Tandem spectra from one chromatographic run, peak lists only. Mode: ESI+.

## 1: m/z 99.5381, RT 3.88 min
98.0150 15.1,
97.1110 9.0,
97.0179 100.0,
93.9622 4.8,
88.0131 38.5,
82.0740 11.1,
79.0075 9.3,
74.9450 19.6

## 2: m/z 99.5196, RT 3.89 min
97.0328 39.3,
97.0160 100.0,
92.9556 10.2,
89.0066 17.0,
88.0298 41.7,
88.0115 86.9,
86.0258 16.5,
79.0072 18.0,
77.0052 16.5,
74.9470 22.8

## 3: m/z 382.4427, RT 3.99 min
382.4393 100.0,
375.2688 15.2,
343.1931 20.7,
339.8822 15.6,
319.2130 18.1,
311.1926 18.6,
190.9668 15.6,
165.9711 14.3,
154.9469 22.4,
91.0621 30.4

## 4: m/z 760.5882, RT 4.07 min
760.5779 3.8,
758.5739 2.4,
185.0813 6.0,
184.0779 100.0,
143.0167 2.3,
126.0603 1.4,
125.0048 18.2,
104.1131 1.3,
93.0753 2.3,
86.1037 20.5

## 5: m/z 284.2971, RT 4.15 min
284.2984 100.0,
277.0380 12.1,
249.0641 13.1,
228.2325 10.7,
205.1676 11.0,
205.1044 11.0,
92.9584 12.4,
88.0837 14.5,
84.9587 11.7,
76.9392 10.7

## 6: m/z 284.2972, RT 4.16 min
284.3005 100.0,
230.9446 16.1,
170.9743 15.2,
145.0242 14.3,
136.1267 14.3,
115.9706 20.5,
102.0971 21.9,
98.1105 13.0,
88.0820 34.8,
81.1094 16.5

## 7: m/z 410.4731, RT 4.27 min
410.4767 100.0,
339.2241 33.2,
337.2043 9.2,
313.2064 6.0,
172.9542 11.7,
163.0192 6.3,
125.0071 9.1,
98.9910 6.0,
86.1062 14.5,
79.0641 5.5

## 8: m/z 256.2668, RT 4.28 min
256.2643 100.0,
252.9537 20.8,
230.9395 10.9,
228.8937 10.9,
203.9171 12.4,
198.9203 15.3,
130.9410 10.6,
91.0644 10.6,
85.1091 11.7,
79.0603 13.5

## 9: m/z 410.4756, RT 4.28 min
410.4743 100.0,
357.2332 12.1,
339.2250 5.6,
337.2108 11.4,
321.2146 4.7,
271.9811 4.5,
184.0793 11.1,
154.9493 4.4,
98.9947 6.3,
86.1043 7.3

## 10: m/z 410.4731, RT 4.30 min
410.4754 100.0,
357.2350 9.7,
339.2242 15.6,
242.2865 6.6,
179.0241 7.3,
162.9538 6.2,
125.0051 15.4,
109.1058 5.8,
98.9954 6.8,
85.1110 8.2

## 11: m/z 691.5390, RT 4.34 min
677.6487 2.1,
185.0794 6.3,
184.0777 100.0,
184.0390 3.5,
143.0158 1.6,
125.0050 25.7,
104.1165 1.8,
98.9896 1.9,
87.1076 2.1,
86.1033 24.7

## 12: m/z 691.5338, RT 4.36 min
691.5337 2.2,
231.0722 1.4,
186.0817 1.5,
185.0810 9.6,
184.0774 100.0,
143.0148 1.7,
125.0049 26.9,
104.1147 7.0,
98.9886 2.6,
86.1034 42.6

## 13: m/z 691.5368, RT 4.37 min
691.5426 2.2,
245.1509 1.5,
228.9838 1.4,
185.0832 7.2,
184.0773 100.0,
125.0053 27.6,
104.1130 2.4,
98.9912 1.4,
86.1032 32.4,
81.0782 1.7

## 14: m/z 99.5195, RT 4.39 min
98.0141 12.6,
97.0163 100.0,
88.0087 23.3,
82.0732 7.8,
79.0088 13.3,
74.9469 13.0

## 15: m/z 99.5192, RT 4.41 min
97.0152 100.0,
94.9488 10.2,
89.0098 18.5,
88.0102 22.3,
86.0234 22.3,
74.9435 33.8

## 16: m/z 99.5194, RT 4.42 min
98.0166 10.9,
97.0170 100.0,
95.0109 5.5,
92.9537 22.9,
89.0092 29.3,
88.0118 57.7,
76.9423 11.9,
74.9441 9.0

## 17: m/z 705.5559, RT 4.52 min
705.5585 2.4,
185.0811 4.5,
184.0779 100.0,
125.0061 27.6,
104.1133 3.8,
98.9911 2.2,
95.0909 1.2,
87.1052 1.3,
86.1038 40.0

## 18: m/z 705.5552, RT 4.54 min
705.5514 2.8,
186.0808 1.4,
185.0818 7.0,
184.0779 100.0,
143.0130 1.0,
125.0059 25.1,
104.1137 4.5,
98.9899 1.4,
87.1059 2.2,
86.1036 28.8

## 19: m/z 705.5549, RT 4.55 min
705.5562 2.5,
186.0836 1.2,
185.0821 6.2,
184.0779 100.0,
125.0057 26.0,
104.1139 4.0,
98.9910 1.4,
87.1070 1.8,
86.1037 31.0

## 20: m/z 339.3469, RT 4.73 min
339.3480 64.4,
135.1214 38.5,
121.1077 45.3,
107.0936 40.0,
97.1057 43.9,
95.0928 45.9,
93.0759 60.0,
83.0941 100.0,
83.0568 38.5,
81.0762 93.1

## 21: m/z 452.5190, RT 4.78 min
452.5168 100.0,
442.2383 8.5,
258.1311 9.4,
190.9697 8.8,
174.8802 9.2,
172.9564 10.1,
154.9522 13.8,
136.9354 16.4,
110.9858 8.3,
86.1023 26.9

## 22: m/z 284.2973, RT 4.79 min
284.2979 100.0,
267.9028 7.2,
214.9568 8.1,
172.9633 9.2,
115.9716 10.1,
110.0787 7.8,
98.1036 7.8,
84.0881 33.2,
83.0947 8.1,
74.9437 6.9

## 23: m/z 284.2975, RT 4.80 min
284.2990 100.0,
266.2962 11.6,
246.8961 11.6,
210.9730 12.7,
172.9612 12.4,
154.9435 19.6,
96.0864 10.2,
95.0907 13.1,
84.0874 34.2,
83.0917 14.6

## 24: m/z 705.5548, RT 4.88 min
705.5632 2.3,
703.5787 2.1,
250.2554 2.9,
185.0809 2.5,
184.0773 100.0,
125.0051 22.4,
104.1138 2.8,
98.9895 1.3,
87.1063 2.4,
86.1038 17.9

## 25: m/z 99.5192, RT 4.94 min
98.0128 97.0,
97.0156 100.0,
88.0184 20.6

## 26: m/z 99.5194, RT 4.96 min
97.0160 100.0,
92.9547 9.4,
89.0102 12.5,
88.0832 9.4,
88.0298 9.7,
78.9896 11.0,
74.9432 13.5

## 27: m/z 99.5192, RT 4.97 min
97.9593 9.0,
97.0160 100.0,
96.0145 20.2,
92.9544 14.9,
89.0095 29.8,
88.0139 57.5,
82.0753 12.8,
79.0593 10.1,
79.0272 19.2,
79.0103 19.2

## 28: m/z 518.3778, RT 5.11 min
473.3111 13.6,
417.2617 25.0,
362.2005 11.8,
361.1965 88.0,
305.1323 59.9,
250.0742 13.6,
249.0690 100.0,
173.0385 16.4,
147.1231 13.8,
105.0779 9.6

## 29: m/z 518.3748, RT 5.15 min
417.2556 23.4,
362.1960 31.5,
361.1947 94.1,
305.1358 54.4,
250.0818 23.7,
249.0713 100.0,
184.0719 15.3,
173.0437 31.8,
147.1204 16.5,
91.0623 16.8

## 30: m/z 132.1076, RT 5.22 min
118.9741 10.2,
117.9688 25.9,
116.9764 5.8,
107.0181 17.2,
106.0229 29.9,
98.0171 28.1,
97.0167 100.0,
89.0099 23.0,
88.0660 9.9,
86.1034 15.7

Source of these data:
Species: Mus musculus
Instrument: impact
Preparation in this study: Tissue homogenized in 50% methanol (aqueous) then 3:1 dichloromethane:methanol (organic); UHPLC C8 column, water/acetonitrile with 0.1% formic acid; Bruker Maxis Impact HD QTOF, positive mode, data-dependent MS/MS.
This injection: time: 8 weeks post-infection; material: ear tissue, lesion-adjacent edge or matched edge; treatment: uninfected control; extract: organic (dichloromethane:methanol 3:1)
Dataset: Leishmania major ear infection Apr 2017
Tags: cutaneous leishmaniasis, ear
